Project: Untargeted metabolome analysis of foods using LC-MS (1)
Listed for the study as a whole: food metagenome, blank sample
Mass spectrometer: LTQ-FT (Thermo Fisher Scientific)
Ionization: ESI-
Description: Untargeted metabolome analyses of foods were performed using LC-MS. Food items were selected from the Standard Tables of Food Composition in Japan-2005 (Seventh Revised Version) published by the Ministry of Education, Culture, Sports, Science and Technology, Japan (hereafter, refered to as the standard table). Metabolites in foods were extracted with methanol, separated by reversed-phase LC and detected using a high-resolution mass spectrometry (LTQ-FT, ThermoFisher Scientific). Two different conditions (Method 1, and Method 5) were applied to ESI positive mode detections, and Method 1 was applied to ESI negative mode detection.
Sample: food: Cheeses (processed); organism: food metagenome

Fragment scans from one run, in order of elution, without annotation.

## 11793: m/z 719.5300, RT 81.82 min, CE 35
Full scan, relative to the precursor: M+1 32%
283.333 (7)
659.614 (100)

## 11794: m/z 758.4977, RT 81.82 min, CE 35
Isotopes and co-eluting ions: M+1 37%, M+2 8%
391.343 (15)
415.273 (5)
671.433 (100)

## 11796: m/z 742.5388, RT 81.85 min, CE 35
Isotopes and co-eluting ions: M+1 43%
279.306 (8)
281.331 (100)
478.406 (10)

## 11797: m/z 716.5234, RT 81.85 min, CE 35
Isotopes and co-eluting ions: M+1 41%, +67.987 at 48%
253.244 (91)
255.287 (100)
434.033 (5)
452.401 (38)
480.309 (20)

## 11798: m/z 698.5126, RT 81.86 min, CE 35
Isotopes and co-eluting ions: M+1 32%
279.243 (100)
418.388 (5)
436.356 (24)

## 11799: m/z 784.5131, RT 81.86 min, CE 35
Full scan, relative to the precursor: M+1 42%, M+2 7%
281.272 (6)
415.250 (7)
417.282 (15)
418.325 (6)
419.498 (5)
697.475 (100)
698.529 (77)

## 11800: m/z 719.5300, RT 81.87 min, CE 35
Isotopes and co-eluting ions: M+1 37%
281.329 (6)
282.343 (8)
659.592 (100)

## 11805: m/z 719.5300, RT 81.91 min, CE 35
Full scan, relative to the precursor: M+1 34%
281.291 (7)
282.308 (11)
283.290 (5)
659.669 (100)

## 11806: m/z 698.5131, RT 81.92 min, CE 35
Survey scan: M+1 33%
279.260 (28)
280.326 (21)
281.338 (100)
418.401 (12)
436.341 (27)
437.444 (6)

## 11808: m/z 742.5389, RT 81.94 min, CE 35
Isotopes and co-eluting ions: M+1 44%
279.344 (12)
281.258 (100)
478.353 (11)

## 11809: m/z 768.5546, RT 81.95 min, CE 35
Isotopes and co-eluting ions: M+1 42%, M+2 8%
305.314 (100)
480.471 (22)

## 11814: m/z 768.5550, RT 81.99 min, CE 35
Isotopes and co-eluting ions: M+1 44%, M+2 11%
305.324 (100)
480.468 (17)

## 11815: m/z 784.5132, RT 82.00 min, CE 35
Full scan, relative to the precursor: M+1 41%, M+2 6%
281.342 (6)
415.366 (4)
417.338 (11)
697.525 (100)
716.618 (5)

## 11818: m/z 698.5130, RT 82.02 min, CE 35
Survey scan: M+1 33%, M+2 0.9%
279.241 (29)
280.247 (24)
281.340 (100)
436.410 (22)
437.450 (7)

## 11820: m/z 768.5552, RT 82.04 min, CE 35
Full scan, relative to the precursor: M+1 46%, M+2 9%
283.351 (36)
305.282 (100)
480.364 (16)

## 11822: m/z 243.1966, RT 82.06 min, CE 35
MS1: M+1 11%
155.101 (11)
169.112 (58)
197.142 (100)
225.208 (37)

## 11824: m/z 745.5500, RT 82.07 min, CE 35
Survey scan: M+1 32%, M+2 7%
281.281 (8)
282.325 (10)
685.582 (100)

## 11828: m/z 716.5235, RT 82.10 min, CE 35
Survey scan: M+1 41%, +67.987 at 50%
254.217 (5)
255.273 (45)
281.270 (100)
282.318 (17)
452.318 (14)
480.388 (6)

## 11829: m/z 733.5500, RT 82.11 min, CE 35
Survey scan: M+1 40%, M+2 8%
673.577 (100)

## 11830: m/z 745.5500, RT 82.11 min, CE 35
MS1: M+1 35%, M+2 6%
282.296 (16)
685.592 (100)

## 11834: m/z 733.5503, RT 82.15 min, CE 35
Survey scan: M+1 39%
672.999 (11)
673.626 (100)

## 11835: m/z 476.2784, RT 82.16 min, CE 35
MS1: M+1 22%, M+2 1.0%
279.257 (100)

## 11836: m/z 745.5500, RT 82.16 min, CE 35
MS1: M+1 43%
281.290 (4)
282.265 (8)
685.569 (100)

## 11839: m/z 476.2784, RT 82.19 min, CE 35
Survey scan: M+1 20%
279.222 (100)

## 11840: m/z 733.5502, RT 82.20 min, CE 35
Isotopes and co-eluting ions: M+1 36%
673.575 (100)

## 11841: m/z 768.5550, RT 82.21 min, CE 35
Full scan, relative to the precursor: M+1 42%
283.321 (37)
284.287 (12)
305.314 (100)
306.318 (23)
480.300 (14)
481.435 (6)

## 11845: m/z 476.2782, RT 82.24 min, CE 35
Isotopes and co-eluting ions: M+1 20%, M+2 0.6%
279.251 (100)

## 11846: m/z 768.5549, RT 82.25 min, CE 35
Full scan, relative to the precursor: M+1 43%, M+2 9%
283.298 (50)
305.288 (100)
306.293 (29)
480.443 (19)
481.320 (5)

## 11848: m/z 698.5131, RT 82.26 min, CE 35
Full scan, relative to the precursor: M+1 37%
279.323 (100)
281.315 (7)
418.296 (9)
436.340 (27)

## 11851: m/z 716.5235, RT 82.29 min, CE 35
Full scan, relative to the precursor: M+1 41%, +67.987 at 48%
281.289 (100)
283.251 (14)
452.378 (13)
480.411 (4)

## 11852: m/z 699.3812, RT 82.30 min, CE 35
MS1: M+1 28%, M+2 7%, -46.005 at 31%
279.262 (100)
280.226 (19)
281.246 (4)
397.249 (6)
415.343 (5)
418.460 (4)
436.415 (22)
437.459 (5)
653.177 (96)

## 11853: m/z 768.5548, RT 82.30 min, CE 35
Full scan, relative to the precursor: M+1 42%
283.322 (43)
284.349 (12)
305.269 (100)
306.359 (28)
480.442 (11)
481.304 (4)

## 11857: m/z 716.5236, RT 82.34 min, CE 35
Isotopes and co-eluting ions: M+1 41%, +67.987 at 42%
253.225 (29)
281.283 (100)
452.345 (13)
478.290 (4)
480.452 (5)

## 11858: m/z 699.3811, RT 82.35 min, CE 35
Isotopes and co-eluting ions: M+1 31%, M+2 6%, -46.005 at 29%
279.270 (74)
280.305 (13)
281.284 (5)
397.184 (10)
415.177 (4)
436.409 (16)
653.247 (100)

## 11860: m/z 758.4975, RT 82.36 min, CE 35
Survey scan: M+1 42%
391.321 (13)
409.280 (5)
415.270 (5)
671.498 (100)

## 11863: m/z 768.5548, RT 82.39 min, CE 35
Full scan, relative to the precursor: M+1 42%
305.295 (100)
462.431 (4)
480.383 (20)

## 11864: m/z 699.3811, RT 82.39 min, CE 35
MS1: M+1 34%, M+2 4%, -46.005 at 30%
279.249 (64)
280.272 (10)
397.257 (7)
436.390 (14)
653.215 (100)

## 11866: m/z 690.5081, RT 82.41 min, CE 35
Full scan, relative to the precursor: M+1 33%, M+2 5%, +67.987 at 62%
227.242 (30)
255.245 (100)
283.346 (30)
397.256 (5)
398.242 (5)
452.303 (14)
480.463 (7)

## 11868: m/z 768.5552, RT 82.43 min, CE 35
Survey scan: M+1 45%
305.283 (100)
480.405 (13)

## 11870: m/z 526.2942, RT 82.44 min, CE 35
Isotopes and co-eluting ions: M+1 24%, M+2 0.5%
329.310 (100)

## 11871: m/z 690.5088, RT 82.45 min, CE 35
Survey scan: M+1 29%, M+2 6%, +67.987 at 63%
228.038 (8)
256.163 (7)
323.158 (4)
397.263 (27)
398.237 (30)
415.202 (5)
416.379 (32)
419.263 (5)
434.392 (21)
452.323 (100)
463.295 (5)
480.447 (42)
586.387 (4)
588.471 (6)
622.178 (10)
628.843 (8)
644.876 (6)
653.240 (6)
654.116 (26)
672.402 (10)

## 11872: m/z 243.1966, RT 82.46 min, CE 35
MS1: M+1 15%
155.090 (11)
169.088 (65)
197.152 (100)
199.212 (6)
225.156 (45)

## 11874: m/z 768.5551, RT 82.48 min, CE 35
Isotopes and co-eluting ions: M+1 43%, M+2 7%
283.283 (36)
305.303 (100)
480.330 (15)

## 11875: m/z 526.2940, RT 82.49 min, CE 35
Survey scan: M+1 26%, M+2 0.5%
285.289 (13)
329.279 (100)

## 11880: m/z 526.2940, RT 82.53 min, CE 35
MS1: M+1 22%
329.388 (100)

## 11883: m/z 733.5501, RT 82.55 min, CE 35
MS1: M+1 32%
673.579 (100)

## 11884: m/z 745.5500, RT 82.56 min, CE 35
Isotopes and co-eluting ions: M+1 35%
685.671 (100)

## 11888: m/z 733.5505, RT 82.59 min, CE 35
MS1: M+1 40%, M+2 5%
645.635 (4)
673.563 (100)

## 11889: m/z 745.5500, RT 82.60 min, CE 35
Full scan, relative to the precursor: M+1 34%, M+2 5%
281.249 (9)
283.313 (5)
685.604 (100)

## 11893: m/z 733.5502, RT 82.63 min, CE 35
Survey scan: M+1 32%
645.522 (5)
673.564 (100)

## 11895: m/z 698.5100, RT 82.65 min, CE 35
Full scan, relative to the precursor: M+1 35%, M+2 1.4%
375.162 (5)
418.366 (32)
436.271 (100)
647.391 (5)
664.254 (4)
680.351 (6)

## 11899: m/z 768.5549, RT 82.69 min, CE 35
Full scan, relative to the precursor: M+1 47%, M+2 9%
283.289 (45)
284.293 (10)
305.266 (100)
306.300 (20)
480.361 (16)
481.464 (5)

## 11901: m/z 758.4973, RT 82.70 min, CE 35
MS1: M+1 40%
255.237 (7)
391.333 (14)
409.364 (4)
671.491 (100)

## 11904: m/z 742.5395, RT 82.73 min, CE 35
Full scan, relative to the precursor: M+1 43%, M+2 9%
279.344 (11)
281.307 (100)
478.422 (11)

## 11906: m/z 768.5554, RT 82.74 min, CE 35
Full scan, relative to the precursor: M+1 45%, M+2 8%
283.305 (47)
305.307 (100)
306.356 (31)
480.384 (14)
481.532 (5)

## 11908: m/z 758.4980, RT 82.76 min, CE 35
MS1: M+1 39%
391.216 (12)
409.388 (5)
415.385 (5)
671.508 (100)

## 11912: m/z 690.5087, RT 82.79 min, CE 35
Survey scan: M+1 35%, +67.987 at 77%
227.268 (100)
283.281 (81)
406.296 (4)
452.427 (51)
462.377 (7)
480.341 (17)
643.965 (8)

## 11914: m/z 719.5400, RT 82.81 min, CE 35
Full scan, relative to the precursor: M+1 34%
253.279 (5)
255.303 (7)
256.320 (6)
281.325 (12)
659.650 (100)

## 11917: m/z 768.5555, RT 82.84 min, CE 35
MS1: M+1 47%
283.338 (39)
305.295 (100)
480.445 (15)

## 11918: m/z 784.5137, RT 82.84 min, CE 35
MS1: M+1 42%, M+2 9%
415.333 (5)
417.280 (11)
697.406 (100)

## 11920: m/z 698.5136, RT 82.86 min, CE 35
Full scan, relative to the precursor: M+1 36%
279.226 (20)
280.309 (21)
281.304 (100)
436.419 (31)

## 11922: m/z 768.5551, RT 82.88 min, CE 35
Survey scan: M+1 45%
305.305 (100)
480.343 (17)

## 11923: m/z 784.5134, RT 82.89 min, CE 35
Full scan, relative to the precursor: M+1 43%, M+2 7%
281.285 (5)
415.301 (6)
417.288 (11)
419.348 (5)
697.418 (100)
